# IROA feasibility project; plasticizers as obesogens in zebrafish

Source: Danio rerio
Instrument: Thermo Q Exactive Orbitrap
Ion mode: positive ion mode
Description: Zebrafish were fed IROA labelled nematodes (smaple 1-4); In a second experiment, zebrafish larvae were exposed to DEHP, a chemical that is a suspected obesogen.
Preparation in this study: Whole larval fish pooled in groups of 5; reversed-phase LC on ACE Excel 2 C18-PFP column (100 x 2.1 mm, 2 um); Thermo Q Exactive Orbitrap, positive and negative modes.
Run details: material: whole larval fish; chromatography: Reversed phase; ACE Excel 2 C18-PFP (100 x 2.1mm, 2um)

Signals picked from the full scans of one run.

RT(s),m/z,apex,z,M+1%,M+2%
36,197.026,1.0e5,-,-,-
36,217.937,8.8e4,-,-,-
36,242.954,5.6e4,-,-,-
36,234.970,5.2e4,-,-,-
37,172.977,5.1e4,-,-,-
37,195.968,9.0e4,-,-,-
37,119.001,8.4e4,-,-,-
37,142.962,6.8e4,-,-,-
37,101.034,4.7e4,-,-,-
37,98.984,1.6e5,-,-,-
37,167.977,5.8e4,-,-,-
37,149.992,6.3e4,-,-,-
37,170.505,6.2e4,-,-,-
37,157.973,5.5e4,-,-,-
37,163.107,5.5e4,-,-,-
37,84.081,2.2e5,-,-,-
37,173.997,1.8e5,-,-,-
37,70.065,6.8e4,-,-,-
37,163.084,5.4e4,-,-,-
37,124.015,4.8e4,-,-,-
37,134.095,4.7e4,-,-,-
38,129.102,1.9e5,-,-,-
38,148.110,1.7e5,-,-,-
38,231.065,1.3e5,-,-,-
38,204.956,6.6e4,-,-,-
38,124.037,5.1e4,-,-,-
38,152.947,3.2e5,-,-,-
38,253.047,5.2e4,-,-,-
38,80.948,4.6e4,-,-,-
38,220.935,2.9e5,-,-,-
38,177.061,2.6e5,-,-,-
38,83.022,2.5e5,-,-,-
38,288.921,1.9e5,-,-,-
38,327.051,1.5e5,-,-,-
38,170.957,1.1e5,-,-,-
38,200.958,7.4e4,-,-,-
38,245.048,5.7e4,-,-,-
38,194.945,5.1e4,-,-,-
38,185.068,3.8e5,1,7,7
38,446.887,2.8e5,1,8,-
